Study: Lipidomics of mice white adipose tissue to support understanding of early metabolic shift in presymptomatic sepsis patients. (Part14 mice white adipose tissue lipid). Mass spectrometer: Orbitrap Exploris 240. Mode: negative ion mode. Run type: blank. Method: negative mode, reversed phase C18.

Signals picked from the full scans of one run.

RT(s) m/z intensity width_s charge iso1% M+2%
543 551.800 3.5e4 46 - - -
543 619.223 3.4e4 26 - - -
543 603.809 2.5e4 7 - - -
544 455.863 2.6e4 4 - - -
544 564.829 2.3e4 11 - - -
544 305.927 3.6e4 86 - - -
544 326.904 3.1e4 48 - - -
544 221.850 2.5e4 21 - - -
544 227.931 2.4e4 48 - - -
545 201.071 4.9e4 13 - - -
545 495.108 4.1e4 20 - - -
545 362.941 3.8e4 19 - - -
546 554.869 4.6e4 31 - - -
546 576.802 4.5e4 19 - - -
546 233.915 4.2e4 29 - - -
546 281.950 4.2e4 12 - - -
546 628.251 3.4e4 17 - - -
546 272.959 3.0e4 20 - - -
546 506.132 2.8e4 21 - - -
546 466.161 2.8e4 6 - - -
546 303.913 2.5e4 13 - - -
546 462.879 2.3e4 25 - - -
546 508.817 2.7e4 3 - - -
546 243.947 2.6e4 11 - - -
546 588.820 2.5e4 9 - - -
547 486.882 5.6e4 17 - - -
547 309.174 4.3e4 12 - - -
547 712.774 3.6e4 13 - - -
547 390.873 2.4e4 13 - - -
547 546.183 2.4e4 9 - - -
548 277.184 4.8e4 10 - - -
548 617.227 4.0e4 15 - - -
548 544.185 4.0e4 17 - - -
548 569.846 4.0e4 11 - - -
548 400.783 3.6e4 9 - - -
548 353.200 3.4e4 8 - - -
548 704.298 3.3e4 7 - - -
548 412.192 3.2e4 7 - - -
548 371.840 3.1e4 5 - - -
548 566.774 3.0e4 48 - - -
548 745.138 2.7e4 30 - - -
548 582.818 2.6e4 12 - - -
548 790.780 2.5e4 7 - - -
548 219.838 2.5e4 6 - - -
548 222.028 2.3e4 13 - - -
548 524.849 5.6e4 98 - - -
548 473.852 4.8e4 13 - - -
548 208.977 3.8e4 30 - - -
548 644.788 3.7e4 36 - - -
548 305.216 3.5e4 12 - - -
548 774.808 3.3e4 24 - - -
548 247.983 2.7e4 4 - - -
548 337.205 2.6e4 11 - - -
548 584.206 2.5e4 22 - - -
549 626.253 5.4e4 16 1 42 -
549 514.164 5.0e4 18 - - -
549 291.200 4.4e4 10 - - -
549 384.161 3.9e4 11 - - -
549 384.875 3.7e4 8 - - -
549 422.230 3.5e4 11 - - -
549 306.919 3.4e4 26 - - -
549 204.957 3.1e4 64 - - -
549 712.837 2.6e4 19 - - -
549 299.919 2.4e4 8 - - -
550 507.121 4.1e4 34 - - -
550 514.833 3.8e4 14 - - -
550 448.100 3.4e4 6 - - -
550 458.861 3.1e4 33 - - -
550 262.892 2.7e4 27 - - -
550 608.331 2.4e4 15 - - -
550 706.759 2.4e4 14 - - -
550 505.138 4.6e4 11 - - -
550 879.215 3.7e4 37 - - -
550 722.795 3.7e4 115 - - -
550 716.776 2.9e4 9 - - -
550 693.791 2.7e4 5 - - -
550 327.180 2.6e4 9 - - -
550 293.884 2.3e4 19 - - -
551 494.245 5.5e4 20 - - -
551 654.808 4.8e4 22 - - -
551 622.856 3.6e4 61 - - -
551 381.859 3.3e4 19 - - -
551 582.880 3.1e4 4 - - -
551 952.236 2.7e4 7 - - -
551 728.811 2.5e4 6 - - -
552 686.773 3.7e4 6 - - -
552 660.825 3.3e4 68 - - -
552 458.129 3.0e4 14 - - -
552 312.856 2.8e4 14 - - -
552 755.760 2.7e4 15 - - -
552 238.858 2.3e4 21 - - -
552 690.844 2.3e4 7 - - -
552 805.196 3.9e4 62 - - -
552 462.117 3.6e4 32 - - -
552 354.913 3.1e4 27 - - -
553 495.845 4.7e4 54 - - -
553 574.177 4.2e4 22 - - -
553 576.175 2.9e4 36 - - -
553 309.870 2.7e4 8 - - -
553 223.848 2.4e4 19 - - -
